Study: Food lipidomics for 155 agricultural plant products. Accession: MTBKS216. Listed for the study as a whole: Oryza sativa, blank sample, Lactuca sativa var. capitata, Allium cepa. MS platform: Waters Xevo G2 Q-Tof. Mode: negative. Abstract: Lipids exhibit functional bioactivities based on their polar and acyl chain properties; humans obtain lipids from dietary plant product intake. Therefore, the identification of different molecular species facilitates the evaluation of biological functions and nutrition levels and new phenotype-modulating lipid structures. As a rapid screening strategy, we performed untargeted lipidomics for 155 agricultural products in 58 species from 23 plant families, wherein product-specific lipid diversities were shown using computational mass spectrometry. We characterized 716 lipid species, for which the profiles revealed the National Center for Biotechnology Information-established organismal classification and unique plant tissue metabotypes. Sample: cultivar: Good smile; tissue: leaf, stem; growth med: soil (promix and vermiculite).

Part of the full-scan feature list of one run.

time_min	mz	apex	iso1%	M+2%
1.89	899.397	1.9e2	-	-
1.89	297.871	1.5e2	-	-
1.90	552.305	2.6e2	-	-
1.90	553.309	2.2e2	-	-
1.91	696.476	4.2e2	-	-
1.91	983.550	3.3e2	79	-
1.91	194.084	2.1e2	-	-
1.91	195.810	2.8e2	-	-
1.91	672.468	2.4e2	-	-
1.92	197.805	4.4e2	-	-
1.92	148.055	2.0e2	-	-
1.93	100.935	7.3e2	-	-
1.93	174.953	1.8e2	-	-
1.93	722.422	1.7e2	-	-
1.93	180.841	7.1e2	-	-
1.93	453.284	4.9e2	-	-
1.93	769.429	3.2e2	-	-
1.93	142.884	2.0e2	-	-
1.93	693.448	2.0e2	-	-
1.93	158.977	6.2e2	-	-
1.93	695.474	3.4e2	-	-
1.94	109.043	3.8e2	-	-
1.95	210.949	3.0e2	-	-
1.95	685.438	3.9e2	-	-
1.95	693.461	2.7e2	-	-
1.95	669.439	2.0e2	-	-
1.95	214.881	1.7e2	-	-
1.95	137.012	1.7e2	-	-
1.95	106.041	1.6e2	-	-
1.96	481.358	2.3e2	-	-
1.96	159.978	1.9e2	-	-
1.96	315.255	5.6e2	-	-
1.97	767.424	2.2e2	66	-
1.97	1320.098	1.9e2	-	-
1.97	671.469	5.5e2	-	-
1.97	784.407	4.1e2	-	-
1.98	695.460	3.9e2	-	-
1.99	221.844	5.6e2	-	-
1.99	672.455	2.7e2	-	-
1.99	261.892	1.7e2	-	-
2.00	195.811	4.6e2	-	-
2.00	263.886	1.7e2	-	-
2.00	261.999	1.7e2	-	-
2.00	197.806	3.2e2	-	-
2.00	435.305	2.4e2	-	-
2.01	255.824	2.4e2	-	-
2.01	134.034	2.2e2	-	-
2.01	696.475	3.6e2	-	-
2.02	694.447	1.6e2	-	-
2.02	671.457	4.9e2	-	-
2.02	435.312	3.7e2	-	-
2.02	162.841	2.1e2	-	-
2.02	421.292	2.0e2	-	-
2.03	106.042	2.0e2	-	-
2.03	695.452	3.1e2	-	-
2.03	148.051	1.6e2	-	-
2.03	695.483	1.5e2	-	-
2.03	206.971	1.5e2	-	-
2.03	219.848	5.9e2	-	-
2.03	393.265	5.3e2	-	-
2.03	210.946	2.7e2	-	-
2.04	261.896	3.1e2	-	-
2.04	320.718	3.0e2	-	-
2.04	299.868	2.0e2	-	-
2.04	158.974	5.6e2	-	-
2.04	799.453	3.0e2	-	-
2.04	142.883	1.6e2	-	-
2.05	713.412	3.4e2	-	-
2.05	703.394	1.5e2	-	-
2.06	597.310	7.3e2	-	-
2.06	565.201	3.0e2	-	-
2.06	658.411	2.5e2	-	-
2.06	598.188	1.8e2	-	-
2.06	130.041	1.5e2	-	-
2.07	693.466	5.7e2	-	-
2.07	915.487	5.6e2	65	-
2.07	696.451	2.7e2	-	-
2.08	598.169	3.7e2	-	-
2.08	563.196	2.9e2	-	-
2.10	255.823	2.7e2	-	-
2.10	793.400	1.7e2	-	-
2.10	696.493	1.6e2	-	-
2.11	261.891	1.7e2	-	-
2.11	917.498	1.5e2	-	-
2.11	219.845	7.0e2	-	-
2.11	537.331	4.0e2	-	-
2.12	768.443	3.2e2	-	-
2.12	657.225	2.3e2	-	-
2.13	695.466	4.4e2	-	-
2.13	144.881	2.6e2	-	-
2.13	694.445	2.2e2	-	-
2.13	197.806	6.8e2	-	-
2.13	380.286	4.5e2	-	-
2.13	210.951	3.1e2	-	-
2.13	873.471	2.1e2	-	-
2.13	769.435	3.2e2	-	-
2.13	867.511	1.9e2	-	-
2.14	819.482	2.4e2	-	-
2.14	648.413	1.7e2	-	-
2.14	821.504	5.8e2	-	-
2.14	199.805	2.8e2	-	-
2.14	123.056	1.9e2	-	-
2.14	900.481	1.7e2	-	-
2.16	820.486	2.6e2	-	-
2.16	884.494	1.8e2	-	-
2.16	693.432	2.7e2	-	-
2.17	724.346	3.2e2	-	-
2.17	627.365	3.0e2	-	-
2.18	699.465	3.4e2	-	-
2.18	670.449	2.2e2	-	-
2.20	415.345	1.9e2	-	-
2.21	518.152	3.4e2	-	-
2.21	620.096	4.6e2	-	-
2.21	529.186	1.9e2	-	-
2.22	562.096	6.1e2	30	23
2.22	535.151	2.0e2	-	-
2.22	458.278	1.7e2	-	-
2.22	127.051	1.6e2	-	-
2.22	116.927	1.5e2	-	-
2.23	199.805	2.0e2	-	-
2.24	560.100	4.0e2	-	-
2.24	134.896	3.4e2	-	-
2.24	271.232	1.9e2	-	-
2.25	395.280	4.2e2	-	-
2.25	437.319	2.4e2	-	-
2.25	670.460	1.9e2	-	-
2.26	101.937	2.6e2	-	-
2.26	693.455	2.9e2	-	-
2.26	691.447	2.6e2	-	-
2.27	271.228	3.2e2	-	-
2.27	748.474	2.5e2	-	-
2.27	695.468	4.6e2	-	-
2.27	669.447	3.7e2	-	-
2.28	197.807	6.4e2	-	-
2.28	199.801	2.4e2	-	-
2.28	182.838	1.9e2	-	-
2.28	451.346	3.8e2	-	-
2.28	162.837	1.7e2	-	-
2.29	671.474	4.8e2	-	-
2.29	452.343	3.4e2	-	-
2.29	324.719	1.5e2	-	-
2.29	221.841	5.2e2	-	-
2.29	195.811	3.4e2	-	-
2.29	669.456	2.5e2	-	-
2.29	144.925	1.9e2	-	-
2.30	660.427	5.5e2	-	-
2.30	320.716	3.1e2	-	-
2.30	756.458	1.5e2	-	-
2.31	672.470	2.2e2	-	-
2.31	187.937	1.8e2	-	-
2.32	518.170	3.9e2	40	-
2.33	867.420	3.9e2	-	-
2.33	708.435	3.1e2	-	-
2.33	806.424	1.6e2	-	-
2.34	693.451	3.0e2	-	-
2.34	769.447	2.4e2	-	-
2.35	707.442	5.7e2	-	-
2.35	805.409	4.5e2	-	-
2.35	767.460	3.5e2	-	-
2.35	676.435	3.0e2	-	-
2.35	101.933	2.6e2	-	-
2.36	199.805	3.6e2	-	-
2.37	180.840	7.3e2	-	-
2.38	1013.564	2.0e2	-	-
2.39	257.825	4.5e2	-	-
2.39	755.412	3.1e2	-	-
2.39	159.977	3.2e2	-	-
2.39	210.945	2.4e2	-	-
2.40	453.320	3.4e2	-	-
2.40	789.459	1.8e2	-	-
2.40	983.550	1.6e2	-	-
2.40	137.011	2.1e2	-	-
2.40	672.486	1.6e2	-	-
2.41	255.824	3.3e2	-	-
2.41	495.332	7.3e2	30	-
2.41	144.881	1.9e2	-	-
2.41	697.480	1.9e2	-	-
2.41	853.469	4.3e2	-	-
2.41	162.841	2.5e2	-	-
2.41	659.441	2.0e2	-	-
2.41	120.024	1.6e2	-	-
2.42	870.482	4.4e2	-	-
2.42	137.009	3.0e2	-	-
2.42	854.465	5.8e2	-	-
2.42	142.884	2.8e2	-	-
2.42	637.384	2.5e2	-	-
2.42	662.400	2.0e2	-	-
2.42	691.431	2.0e2	-	-
2.43	635.385	6.9e2	-	-
2.43	197.809	6.4e2	-	-
2.43	782.459	4.5e2	-	-
2.43	261.895	2.0e2	-	-
2.43	557.326	1.5e2	-	-
2.43	219.846	6.2e2	-	-
2.44	636.410	6.9e2	-	-
2.44	693.444	4.4e2	-	-
2.44	101.936	2.5e2	-	-
2.45	869.468	7.3e2	75	-
2.45	800.489	3.4e2	-	-
2.45	259.817	2.3e2	-	-
2.45	195.811	6.1e2	-	-
2.45	523.358	2.4e2	-	-
2.45	422.294	1.4e2	-	-
2.46	695.455	5.8e2	-	-
2.46	493.317	1.6e2	-	-
2.46	569.273	5.6e2	-	-
2.46	610.379	2.0e2	-	-
2.46	507.263	1.7e2	-	-
2.47	527.237	1.8e2	-	-
2.47	820.599	2.2e2	-	-
2.49	572.135	7.3e2	-	-
2.49	182.840	2.8e2	-	-
2.49	863.492	1.5e2	-	-
2.50	176.845	7.2e2	-	-
2.50	746.467	5.5e2	-	-
2.50	570.144	5.1e2	-	-
2.50	848.483	4.4e2	-	-
2.50	391.283	3.0e2	-	-
2.50	696.471	2.4e2	-	-
2.51	747.460	5.4e2	-	-
2.51	672.479	3.3e2	-	-
2.51	123.057	1.8e2	-	-
2.51	844.481	1.6e2	-	-
2.51	221.844	4.5e2	-	-
2.51	805.510	2.6e2	-	-
2.51	257.816	1.7e2	-	-
2.52	851.524	5.9e2	-	-
2.52	320.720	2.0e2	-	-
2.53	470.309	3.5e2	-	-
2.53	673.475	1.7e2	-	-
2.53	806.526	1.6e2	-	-
2.53	843.489	1.5e2	-	-
2.54	322.707	1.9e2	-	-
2.55	671.465	7.3e2	-	-
2.55	637.384	3.0e2	-	-
2.55	379.282	1.7e2	-	-
2.55	663.434	1.5e2	-	-
2.56	221.840	5.0e2	-	-
2.56	159.974	2.3e2	-	-
2.56	134.040	1.5e2	-	-
2.56	693.439	2.9e2	-	-
2.56	122.030	1.6e2	-	-
2.56	477.325	7.3e2	-	-
2.56	755.453	6.6e2	-	-
2.56	540.324	4.0e2	-	-
2.56	853.516	3.3e2	-	-
2.56	513.296	3.0e2	-	-
2.56	775.486	1.8e2	-	-
2.57	559.338	6.0e2	-	-
2.57	705.366	2.1e2	-	-
2.57	868.513	1.6e2	-	-
2.58	109.041	7.0e2	-	-
2.58	586.361	3.3e2	-	-
2.58	369.209	2.2e2	-	-
2.59	219.847	4.8e2	-	-
2.59	775.468	1.9e2	-	-
2.60	525.254	7.2e2	-	-
2.60	219.842	5.2e2	-	-
2.60	429.270	4.3e2	-	-
2.61	672.465	3.4e2	-	-
2.61	144.881	2.1e2	-	-
2.63	872.522	6.5e2	-	-
2.63	101.935	5.2e2	-	-
2.63	403.289	3.9e2	-	-
2.63	867.521	3.4e2	-	-
2.63	320.719	2.4e2	-	-
2.63	322.718	2.0e2	-	-
2.63	868.499	3.9e2	-	-
2.63	821.509	3.7e2	41	-
2.63	871.479	2.1e2	-	-
2.64	509.344	3.8e2	-	-
2.64	116.929	1.5e2	-	-
2.64	868.521	4.7e2	47	-
2.64	627.391	4.3e2	-	-
2.64	199.805	4.3e2	-	-
2.64	257.817	2.5e2	-	-
2.64	300.260	4.1e2	-	-
2.64	669.443	4.0e2	-	-
2.64	219.850	3.7e2	-	-
2.64	854.489	3.3e2	85	-
2.64	843.501	2.4e2	-	-
2.64	345.244	1.7e2	-	-
2.64	101.931	1.5e2	-	-
2.65	123.053	4.7e2	-	-
2.65	136.052	2.0e2	-	-
2.65	803.476	1.6e2	-	-
2.66	199.807	3.9e2	-	-
2.66	144.885	3.8e2	-	-
2.66	805.522	2.8e2	58	-
2.66	787.475	2.8e2	-	-
2.66	691.422	2.6e2	-	-
2.66	841.482	4.6e2	-	-
2.67	221.844	4.8e2	-	-
2.67	280.241	2.7e2	-	-
2.67	694.457	2.1e2	-	-
2.67	137.009	2.4e2	-	-
2.68	219.842	5.2e2	-	-
2.68	635.388	4.7e2	-	-
2.68	696.479	3.8e2	-	-
2.68	134.866	3.6e2	-	-
2.68	760.247	2.8e2	-	-
2.68	670.450	2.7e2	-	-
2.68	762.245	2.4e2	-	-
2.69	158.979	6.5e2	-	-
2.69	419.314	4.9e2	-	-
2.69	693.455	4.4e2	-	-
2.69	430.147	3.1e2	-	-
2.70	645.419	5.3e2	-	-
2.70	1127.540	2.4e2	-	-
2.71	949.551	5.9e2	-	-
2.71	357.300	5.9e2	-	-
2.71	478.333	4.3e2	-	-
2.71	606.203	4.0e2	-	-
2.71	786.453	2.6e2	-	-
2.71	1006.528	2.1e2	-	-
2.72	951.564	6.8e2	-	-
2.72	516.314	6.0e2	-	-
2.72	300.261	4.8e2	-	-
2.72	605.204	2.2e2	-	-
2.74	1004.536	4.8e2	-	-
2.74	322.713	2.3e2	-	-
2.74	159.977	2.2e2	-	-
2.74	1050.566	2.0e2	-	-
2.76	144.880	2.1e2	-	-
2.76	582.313	1.5e2	-	-
2.78	197.808	4.8e2	-	-
2.78	257.818	2.0e2	-	-
2.78	850.510	2.0e2	-	-
2.79	219.846	6.3e2	-	-
2.79	494.359	2.3e2	-	-
2.79	968.585	1.5e2	-	-
2.79	854.518	4.9e2	-	-
2.79	762.496	2.3e2	-	-
2.80	757.460	6.5e2	35	-
2.80	832.499	6.0e2	-	-
2.80	800.477	5.0e2	63	-
2.80	769.457	3.0e2	-	-
2.80	554.330	2.5e2	-	-
2.80	838.533	2.4e2	-	-
2.80	322.719	1.7e2	-	-
2.80	491.337	4.6e2	-	-
2.80	160.843	2.0e2	-	-
2.80	195.811	5.9e2	-	-
2.81	757.477	5.6e2	-	-
2.81	299.263	2.1e2	-	-
2.81	322.710	1.7e2	-	-
2.82	540.133	3.6e2	-	-
2.82	199.804	2.3e2	-	-
2.82	130.042	1.6e2	-	-
2.82	121.040	1.5e2	-	-
2.83	827.503	1.9e2	-	-
2.83	695.468	6.2e2	-	-
2.83	493.362	5.6e2	-	-
2.83	669.460	5.0e2	-	-
2.83	672.479	3.4e2	-	-
2.84	776.495	4.1e2	-	-
2.84	142.884	2.5e2	-	-
2.84	799.474	2.5e2	-	-
2.84	995.585	2.2e2	-	-
2.84	759.489	2.0e2	-	-
2.85	442.282	6.0e2	-	-
2.85	693.456	4.5e2	-	-
2.85	539.271	4.0e2	36	-
2.85	524.366	3.0e2	-	-
2.85	159.973	1.9e2	-	-
2.85	219.846	4.1e2	-	-
2.86	320.715	3.3e2	-	-
2.86	101.931	2.1e2	-	-
2.86	322.716	2.2e2	-	-
2.86	945.603	6.0e2	46	-
2.86	775.477	4.6e2	-	-
2.86	787.504	2.4e2	-	-
2.86	910.590	2.0e2	-	-
2.86	494.362	1.8e2	-	-
2.87	385.295	1.5e2	-	-
2.87	693.449	7.3e2	-	-
2.87	524.374	1.9e2	-	-
2.87	257.824	1.5e2	-	-
2.88	997.569	4.8e2	-	-
2.88	673.476	3.2e2	-	-
2.88	865.586	2.9e2	-	-
2.88	769.460	2.6e2	-	-
2.88	945.589	6.6e2	-	-
2.88	197.811	3.6e2	-	-
2.88	756.453	3.9e2	-	-
2.88	522.366	2.6e2	-	-
2.88	384.156	2.5e2	-	-
2.88	760.497	2.2e2	-	-
2.88	221.836	1.8e2	-	-
2.88	942.504	1.6e2	-	-
2.89	864.576	3.8e2	-	-
2.89	195.812	3.8e2	-	-
2.89	855.477	1.5e2	-	-
2.89	755.432	4.3e2	-	-
2.89	954.500	2.8e2	-	-
2.89	355.160	2.0e2	-	-
2.90	755.446	4.2e2	-	-
2.90	672.471	3.3e2	-	-
2.90	700.446	2.2e2	-	-
2.90	485.281	1.8e2	-	-
